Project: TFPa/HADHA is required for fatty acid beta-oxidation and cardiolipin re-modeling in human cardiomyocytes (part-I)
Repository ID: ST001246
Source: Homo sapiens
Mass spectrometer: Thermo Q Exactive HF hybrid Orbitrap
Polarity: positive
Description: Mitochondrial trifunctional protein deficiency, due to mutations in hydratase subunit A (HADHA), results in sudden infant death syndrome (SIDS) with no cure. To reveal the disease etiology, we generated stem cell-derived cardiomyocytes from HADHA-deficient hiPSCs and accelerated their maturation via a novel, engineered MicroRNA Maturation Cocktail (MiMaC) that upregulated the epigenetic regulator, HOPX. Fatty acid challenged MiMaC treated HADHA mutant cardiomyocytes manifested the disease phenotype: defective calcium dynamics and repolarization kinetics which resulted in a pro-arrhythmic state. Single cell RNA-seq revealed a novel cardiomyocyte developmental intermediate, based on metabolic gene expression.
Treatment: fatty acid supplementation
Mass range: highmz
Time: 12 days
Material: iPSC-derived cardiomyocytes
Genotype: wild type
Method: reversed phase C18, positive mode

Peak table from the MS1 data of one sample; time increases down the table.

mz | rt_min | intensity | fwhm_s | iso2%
1401.3139 | 11.21 | 1.6e5 | 3 | 59
1323.2670 | 11.21 | 8.0e4 | 3 | 57
1410.2992 | 11.21 | 7.1e4 | 3 | 47
1358.2703 | 11.21 | 5.7e4 | 3 | 53
1641.4555 | 11.21 | 5.5e4 | 5 | 35
1646.4488 | 11.24 | 1.4e5 | 3 | -
1468.3623 | 11.24 | 8.8e4 | 3 | 60
1677.5397 | 11.24 | 5.4e4 | 4 | 17
1572.4276 | 11.24 | 1.8e5 | 3 | 66
1728.5621 | 11.24 | 1.2e5 | 4 | 69
1494.3779 | 11.24 | 1.1e5 | 3 | 61
1702.5463 | 11.24 | 7.8e4 | 3 | 61
1515.4444 | 11.24 | 4.8e4 | 4 | 59
1458.3005 | 11.25 | 3.5e4 | 3 | -
1459.3053 | 11.26 | 3.5e4 | 3 | -
1780.5943 | 11.26 | 2.4e5 | 4 | 81
1712.5678 | 11.26 | 2.4e5 | 4 | 71
1754.5783 | 11.26 | 2.0e5 | 4 | 84
1655.5816 | 11.26 | 2.0e5 | 3 | 74
1608.5053 | 11.26 | 1.9e5 | 3 | 69
1806.6109 | 11.26 | 1.5e5 | 4 | 81
1629.5665 | 11.26 | 1.5e5 | 3 | 72
1232.0412 | 11.26 | 1.1e5 | 4 | 38
1833.6308 | 11.26 | 7.8e4 | 5 | 28
1707.6141 | 11.26 | 4.2e4 | 4 | 74
1676.5310 | 11.26 | 4.1e4 | 4 | -
1711.5524 | 11.26 | 4.1e4 | 6 | -
1681.5970 | 11.27 | 1.2e5 | 4 | 78
1258.0578 | 11.27 | 5.2e4 | 6 | 44
1603.5506 | 11.27 | 4.5e4 | 3 | 69
1206.0259 | 11.27 | 3.9e4 | 4 | 47
1736.5686 | 11.27 | 3.5e4 | 5 | -
1832.6269 | 11.28 | 5.7e4 | 5 | -
1738.5822 | 11.29 | 6.0e4 | 5 | 45
1808.6282 | 11.45 | 6.4e4 | 4 | 83
1834.6450 | 11.45 | 4.6e4 | 4 | 88
1302.0834 | 11.46 | 9.2e4 | 4 | 44
1720.4691 | 11.46 | 8.3e4 | 3 | -
1276.0677 | 11.46 | 7.2e4 | 4 | -
1878.6694 | 11.46 | 7.1e4 | 4 | -
1328.0995 | 11.46 | 4.4e4 | 4 | -
1782.6115 | 11.46 | 4.2e4 | 5 | 71
1800.6221 | 11.47 | 3.7e5 | 3 | 85
1774.6065 | 11.47 | 3.2e5 | 3 | 79
1826.6375 | 11.47 | 2.7e5 | 3 | 84
1795.6681 | 11.47 | 7.8e4 | 3 | 88
1769.6516 | 11.47 | 7.1e4 | 3 | 81
1821.6841 | 11.47 | 6.0e4 | 3 | 84
1744.6422 | 11.47 | 3.5e4 | 3 | -
1852.6528 | 11.47 | 1.5e5 | 4 | 88
1748.5920 | 11.47 | 1.2e5 | 3 | 85
1879.6718 | 11.47 | 9.3e4 | 4 | 33
1592.4538 | 11.49 | 3.2e5 | 3 | 69
1618.4696 | 11.49 | 3.0e5 | 4 | 73
1644.4847 | 11.49 | 1.1e5 | 4 | 72
1670.4999 | 11.49 | 3.8e4 | 4 | 78
1548.4232 | 11.54 | 8.5e4 | 3 | -
1574.4431 | 11.54 | 6.5e4 | 4 | -
1521.2901 | 11.55 | 8.4e4 | 1 | 54
1612.1960 | 11.55 | 4.3e4 | 1 | 80
1437.1467 | 11.56 | 1.3e5 | 1 | -
1504.2993 | 11.56 | 1.0e5 | 3 | -
1438.1058 | 11.56 | 9.1e4 | 1 | -
1556.2438 | 11.56 | 6.3e4 | 1 | -
1430.3578 | 11.56 | 5.7e4 | 1 | -
1215.0044 | 11.56 | 5.4e4 | 1 | -
1464.3306 | 11.56 | 5.0e4 | 1 | -
1506.3064 | 11.57 | 6.7e4 | 2 | -
1421.3524 | 11.57 | 6.3e4 | 2 | -
1455.2901 | 11.57 | 8.7e4 | 2 | -
1417.6155 | 11.58 | 9.0e4 | 1 | -
1436.1446 | 11.58 | 1.8e5 | 2 | -
1457.3713 | 11.58 | 1.2e5 | 6 | -
1787.6376 | 11.59 | 1.6e5 | 1 | -
1459.3904 | 11.59 | 1.3e5 | 1 | -
1420.3396 | 11.60 | 1.3e5 | 3 | -
1501.0051 | 11.60 | 1.1e5 | 1 | -
1367.3854 | 11.60 | 9.0e4 | 1 | -
1432.0924 | 11.61 | 3.8e5 | 4 | -
1877.7013 | 11.61 | 2.6e5 | 2 | -
1433.6345 | 11.61 | 2.2e5 | 4 | -
1799.4884 | 11.61 | 2.0e5 | 3 | -
1458.3785 | 11.61 | 1.8e5 | 2 | -
1448.3814 | 11.61 | 9.5e4 | 4 | -
1787.1338 | 11.62 | 1.8e5 | 1 | -
1545.4799 | 11.62 | 4.1e5 | 3 | 66
1452.2911 | 11.62 | 3.7e5 | 4 | 59
1405.3397 | 11.62 | 2.7e5 | 2 | -
1436.1019 | 11.62 | 2.6e5 | 7 | -
1571.5017 | 11.62 | 2.3e5 | 2 | 53
1794.4872 | 11.63 | 1.8e5 | 2 | -
1800.4866 | 11.63 | 1.6e5 | 1 | -
1406.3476 | 11.63 | 3.0e5 | 4 | -
1430.3698 | 11.64 | 1.0e5 | 5 | -
1504.3006 | 11.65 | 1.2e5 | 2 | -
1407.3545 | 11.65 | 1.1e5 | 2 | -
1455.2930 | 11.65 | 7.6e4 | 2 | -
1521.2914 | 11.66 | 8.8e4 | 3 | -
1603.4814 | 11.66 | 6.4e4 | 2 | -
1462.3312 | 11.66 | 3.9e4 | 1 | -
1602.4684 | 11.67 | 6.6e4 | 3 | -
1610.1953 | 11.67 | 4.3e4 | 2 | 81
1410.3019 | 11.68 | 1.1e5 | 2 | 61
1451.3351 | 11.73 | 2.7e5 | 5 | -
1445.3761 | 11.73 | 9.4e4 | 5 | -
1450.3315 | 11.74 | 2.4e5 | 5 | -
1452.3445 | 11.74 | 1.4e5 | 5 | -
1447.3846 | 11.74 | 5.2e4 | 5 | -
1453.3509 | 11.77 | 7.7e4 | 5 | -
1646.5029 | 11.77 | 4.0e4 | 5 | -
1441.3474 | 11.78 | 1.0e5 | 4 | -
1647.5069 | 11.78 | 4.2e4 | 5 | -
1872.5082 | 11.78 | 9.8e4 | 3 | -
1869.5104 | 11.80 | 8.8e4 | 3 | -
1868.5096 | 11.80 | 4.7e4 | 3 | -
1873.5080 | 11.80 | 7.5e4 | 3 | -
1248.9982 | 11.81 | 4.4e4 | 3 | -
1243.0397 | 11.81 | 4.2e4 | 4 | -
1247.9946 | 11.81 | 5.0e4 | 3 | -
1244.0461 | 11.81 | 3.6e4 | 3 | 15
1466.2253 | 11.82 | 3.4e4 | 3 | -
1492.2430 | 11.82 | 3.8e4 | 3 | -
1465.2213 | 11.83 | 3.6e4 | 3 | -
1491.2387 | 11.83 | 3.9e4 | 3 | -
1212.9926 | 11.86 | 1.9e5 | 3 | 40
1217.9477 | 11.86 | 1.8e5 | 3 | 41
1487.2086 | 11.86 | 5.4e4 | 3 | -
1514.2272 | 11.86 | 5.0e4 | 3 | 25
1513.2240 | 11.87 | 4.5e4 | 3 | -
1943.5284 | 11.90 | 7.8e4 | 2 | -
1243.9623 | 11.90 | 5.0e4 | 3 | 44
1942.5278 | 11.90 | 4.1e4 | 2 | -
1239.0079 | 11.90 | 7.7e4 | 3 | 48
1464.3473 | 11.91 | 9.0e4 | 3 | -
1606.5061 | 11.91 | 7.1e4 | 2 | 69
1492.3800 | 11.92 | 2.4e5 | 2 | 65
1487.4252 | 11.92 | 1.1e5 | 2 | 63
1465.3520 | 11.92 | 1.0e5 | 3 | -
1459.3946 | 11.92 | 3.9e4 | 3 | -
1288.0245 | 11.93 | 4.1e5 | 2 | 43
1466.3619 | 11.93 | 1.9e5 | 2 | 50
1461.4073 | 11.93 | 7.9e4 | 2 | 45
1353.1418 | 11.93 | 4.3e4 | 2 | 62
1286.0051 | 11.93 | 3.9e4 | 3 | -
1438.3312 | 11.93 | 3.5e4 | 3 | -
1440.3466 | 11.95 | 6.6e4 | 2 | 45
1539.2398 | 11.95 | 4.1e4 | 5 | -
1489.2233 | 11.98 | 2.3e5 | 2 | 59
1463.2077 | 11.98 | 2.2e5 | 2 | 56
1520.1869 | 11.98 | 3.9e4 | 2 | 86
1279.0394 | 11.98 | 3.6e4 | 5 | -
1559.3022 | 11.98 | 3.5e4 | 2 | 69
1515.2390 | 11.98 | 1.2e5 | 2 | 62
1468.1614 | 11.98 | 8.7e4 | 2 | 55
1494.1738 | 11.98 | 8.4e4 | 2 | 64
1533.2859 | 11.98 | 3.7e4 | 2 | 64
1311.1020 | 11.98 | 1.2e5 | 2 | 55
1241.0241 | 11.99 | 4.1e5 | 2 | 46
1245.9774 | 11.99 | 2.0e5 | 2 | 44
1325.1174 | 11.99 | 4.4e4 | 2 | 57
1541.2537 | 11.99 | 3.7e4 | 6 | 67
1247.0891 | 12.04 | 4.1e4 | 2 | -
1301.9825 | 12.05 | 5.9e4 | 2 | -
1224.9287 | 12.05 | 4.3e4 | 8 | -
1264.0276 | 12.06 | 2.0e5 | 2 | 70
1308.0639 | 12.06 | 1.6e5 | 2 | 65
1323.0842 | 12.06 | 1.1e5 | 2 | 33
1337.1171 | 12.06 | 1.1e5 | 2 | 42
1517.2522 | 12.06 | 9.7e4 | 2 | 77
1201.0840 | 12.06 | 6.4e4 | 2 | 31
1302.9850 | 12.06 | 5.6e4 | 2 | 23
1415.3065 | 12.06 | 5.4e4 | 2 | 58
1225.9315 | 12.06 | 4.5e4 | 8 | 44
1322.0805 | 12.06 | 4.3e4 | 2 | -
1248.0928 | 12.06 | 3.7e4 | 2 | -
1303.9831 | 12.06 | 3.6e4 | 2 | -
1343.9619 | 12.06 | 3.5e4 | 2 | 82
1491.2372 | 12.06 | 9.2e4 | 2 | 56
1522.1962 | 12.06 | 3.7e4 | 3 | 63
1233.1697 | 12.06 | 4.0e4 | 3 | 40
1223.0898 | 12.08 | 5.9e4 | 6 | -
1249.1051 | 12.12 | 4.3e4 | 6 | -
1261.1757 | 12.13 | 1.7e5 | 2 | -
1277.1698 | 12.13 | 5.3e4 | 2 | 56
1251.1207 | 12.14 | 7.0e4 | 4 | -
1225.1054 | 12.14 | 1.0e5 | 4 | -
1326.1015 | 12.15 | 1.7e5 | 2 | -
1247.1681 | 12.15 | 1.4e5 | 2 | 15
1284.1157 | 12.15 | 7.7e4 | 2 | -
1333.2696 | 12.15 | 6.1e4 | 2 | 48
1415.2169 | 12.15 | 5.8e4 | 2 | 62
1384.0598 | 12.15 | 4.9e4 | 2 | 103
1348.2916 | 12.15 | 4.9e4 | 2 | -
1443.0223 | 12.15 | 3.6e4 | 2 | -
1290.1974 | 12.15 | 5.0e4 | 2 | -
1327.1053 | 12.16 | 1.6e5 | 2 | -
1246.1629 | 12.16 | 1.3e5 | 2 | -
1347.2867 | 12.16 | 4.6e4 | 2 | -
1442.0185 | 12.16 | 3.6e4 | 2 | -
1205.1395 | 12.17 | 1.3e5 | 2 | 45
1349.1268 | 12.17 | 3.9e4 | 3 | -
1227.1191 | 12.17 | 8.0e4 | 4 | -
1201.1043 | 12.17 | 6.3e4 | 2 | -
1245.1624 | 12.17 | 5.4e4 | 1 | -
1289.2320 | 12.17 | 5.0e4 | 4 | -
1339.0117 | 12.17 | 5.0e4 | 10 | -
1341.0152 | 12.17 | 4.7e4 | 11 | -
1276.2155 | 12.17 | 4.2e4 | 2 | 21
1388.3857 | 12.18 | 4.4e4 | 2 | -
1219.1534 | 12.19 | 1.7e5 | 4 | -
1253.1354 | 12.19 | 7.3e4 | 3 | -
1228.1248 | 12.19 | 6.4e4 | 3 | -
1290.2351 | 12.19 | 3.9e4 | 3 | -
1335.1912 | 12.20 | 4.9e4 | 1 | -
1347.2342 | 12.20 | 1.3e5 | 2 | 16
1221.1612 | 12.20 | 7.1e4 | 4 | -
1233.1670 | 12.21 | 2.3e5 | 2 | 41
1345.2287 | 12.21 | 2.1e5 | 2 | -
1340.0148 | 12.21 | 5.8e4 | 10 | -
1303.2446 | 12.21 | 5.3e4 | 3 | 52
1483.2760 | 12.21 | 3.6e4 | 2 | -
1352.1764 | 12.21 | 1.2e5 | 2 | 70
1498.9047 | 12.21 | 3.5e4 | 1 | -
1539.0923 | 12.21 | 3.5e4 | 2 | -
1537.9167 | 12.21 | 9.2e4 | 2 | 35
1570.0369 | 12.21 | 6.2e4 | 2 | 85
1314.2236 | 12.22 | 3.5e5 | 2 | 57
1452.1200 | 12.22 | 1.2e5 | 2 | -
1415.3407 | 12.22 | 1.2e5 | 2 | 54
1332.4036 | 12.22 | 8.2e4 | 2 | -
1332.0104 | 12.22 | 4.8e4 | 2 | -
1539.4137 | 12.22 | 4.5e4 | 1 | -
1597.0619 | 12.22 | 3.6e4 | 2 | 55
1404.1909 | 12.22 | 3.5e4 | 2 | 67
1402.3288 | 12.22 | 1.4e5 | 2 | 21
1359.2702 | 12.22 | 1.2e5 | 2 | 39
1421.1776 | 12.22 | 1.1e5 | 2 | 53
1510.0770 | 12.22 | 1.1e5 | 2 | -
1332.1015 | 12.22 | 7.6e4 | 2 | -
1387.3130 | 12.22 | 7.3e4 | 2 | 57
1358.2615 | 12.22 | 7.0e4 | 2 | -
1479.1400 | 12.22 | 6.7e4 | 2 | 83
1229.1340 | 12.22 | 6.3e4 | 3 | -
1373.2879 | 12.22 | 6.0e4 | 2 | -
1203.1162 | 12.22 | 5.8e4 | 2 | -
1333.1027 | 12.22 | 5.3e4 | 2 | -
1568.0358 | 12.22 | 3.9e4 | 2 | -
1540.0998 | 12.22 | 3.8e4 | 2 | 21
1538.1000 | 12.22 | 3.8e4 | 2 | -
1301.2063 | 12.22 | 3.7e4 | 1 | -
1275.0907 | 12.23 | 7.2e4 | 9 | -
1318.2659 | 12.23 | 5.1e4 | 3 | -
1627.9994 | 12.23 | 3.8e4 | 2 | 95
1247.1828 | 12.23 | 2.7e5 | 2 | 40
1392.1825 | 12.23 | 4.6e4 | 11 | -
1255.1460 | 12.23 | 4.5e4 | 4 | -
1647.4488 | 12.24 | 3.5e4 | 1 | -
1723.4710 | 12.25 | 4.9e4 | 2 | 59
1723.9649 | 12.25 | 4.6e4 | 2 | 33
1397.2989 | 12.26 | 3.2e5 | 2 | -
1261.1987 | 12.26 | 1.9e5 | 3 | -
1413.2925 | 12.26 | 1.4e5 | 2 | 60
1305.1924 | 12.26 | 4.9e4 | 2 | 53
1461.2172 | 12.26 | 4.0e4 | 10 | -
1275.2134 | 12.27 | 2.0e5 | 2 | 44
1489.2462 | 12.27 | 7.4e4 | 2 | 68
1471.3983 | 12.27 | 6.5e4 | 2 | 25
1345.2908 | 12.27 | 4.7e4 | 2 | 46
1441.3569 | 12.27 | 3.6e4 | 2 | 73
1382.2863 | 12.27 | 2.5e5 | 2 | 57
1520.1834 | 12.27 | 9.6e4 | 2 | -
1399.5172 | 12.27 | 8.2e4 | 2 | -
1578.1426 | 12.27 | 6.8e4 | 2 | -
1455.3723 | 12.27 | 4.5e4 | 2 | 76
1547.2013 | 12.27 | 4.4e4 | 2 | 89
1580.1425 | 12.27 | 1.1e5 | 2 | 62
1389.1785 | 12.27 | 9.3e4 | 13 | -
1399.1104 | 12.27 | 8.5e4 | 1 | -
1483.4076 | 12.27 | 8.2e4 | 2 | 72
1426.3240 | 12.27 | 5.2e4 | 2 | -
1347.1302 | 12.27 | 4.8e4 | 12 | -
1869.9993 | 12.27 | 4.2e4 | 1 | -
1289.2293 | 12.28 | 1.7e5 | 2 | 45
1329.2340 | 12.28 | 1.6e5 | 2 | -
1420.2414 | 12.28 | 9.6e4 | 2 | -
1427.3280 | 12.28 | 9.6e4 | 2 | -
1276.0926 | 12.28 | 6.3e4 | 10 | -
1359.3139 | 12.28 | 4.5e4 | 2 | 46
1503.2638 | 12.28 | 4.2e4 | 13 | -
1981.5353 | 12.28 | 3.9e4 | 1 | -
1982.0310 | 12.28 | 3.7e4 | 1 | 78
1303.2464 | 12.30 | 1.2e5 | 2 | 43
1465.3608 | 12.30 | 6.9e4 | 2 | -
1373.2547 | 12.31 | 9.8e4 | 2 | 61
1227.0638 | 12.31 | 3.9e4 | 2 | 42
1317.2622 | 12.31 | 1.0e5 | 2 | -
1450.3500 | 12.31 | 4.2e4 | 2 | -
1472.3213 | 12.32 | 2.0e5 | 2 | 71
1530.2901 | 12.32 | 8.7e4 | 2 | 106
1468.5448 | 12.32 | 4.3e4 | 2 | -
1451.3539 | 12.32 | 4.9e4 | 2 | 24
1219.1527 | 12.32 | 5.4e4 | 2 | 43
1345.2259 | 12.32 | 3.5e4 | 2 | 67
1397.2984 | 12.33 | 8.2e4 | 2 | -
1391.1817 | 12.33 | 6.6e4 | 13 | -
1331.2774 | 12.33 | 8.3e4 | 2 | 48
1328.1143 | 12.34 | 1.2e5 | 2 | 43
1440.2398 | 12.34 | 7.8e4 | 2 | 54
1505.2678 | 12.34 | 4.5e4 | 15 | -
1225.8369 | 12.34 | 4.5e4 | 2 | 50
1411.2139 | 12.34 | 4.2e4 | 5 | 46
1223.8371 | 12.34 | 3.7e4 | 2 | -
1345.2953 | 12.35 | 5.5e4 | 2 | 48
1441.3267 | 12.35 | 4.5e4 | 2 | 73
1359.3096 | 12.36 | 3.9e4 | 2 | 48
1260.0895 | 12.37 | 6.5e4 | 2 | -
1603.5026 | 12.39 | 6.5e4 | 2 | 81
1373.2119 | 12.43 | 3.6e4 | 3 | -
1374.2153 | 12.44 | 4.1e4 | 3 | -
1525.4198 | 12.46 | 3.7e4 | 2 | -
1617.4827 | 12.48 | 3.9e4 | 2 | 83
1527.4340 | 12.49 | 4.5e4 | 2 | 68
1593.4828 | 12.49 | 5.9e4 | 2 | -
1358.2707 | 12.52 | 3.6e4 | 2 | 53
1595.4972 | 12.53 | 1.0e5 | 2 | 76
1571.4871 | 12.53 | 4.6e4 | 2 | -
1569.4824 | 12.53 | 6.4e4 | 2 | -
1662.5479 | 12.53 | 4.2e4 | 2 | -
1663.5592 | 12.57 | 4.9e4 | 3 | 81
1598.5136 | 12.57 | 4.1e4 | 4 | -
1506.3010 | 12.58 | 4.9e4 | 2 | 63
1501.3467 | 12.59 | 1.1e5 | 2 | 69
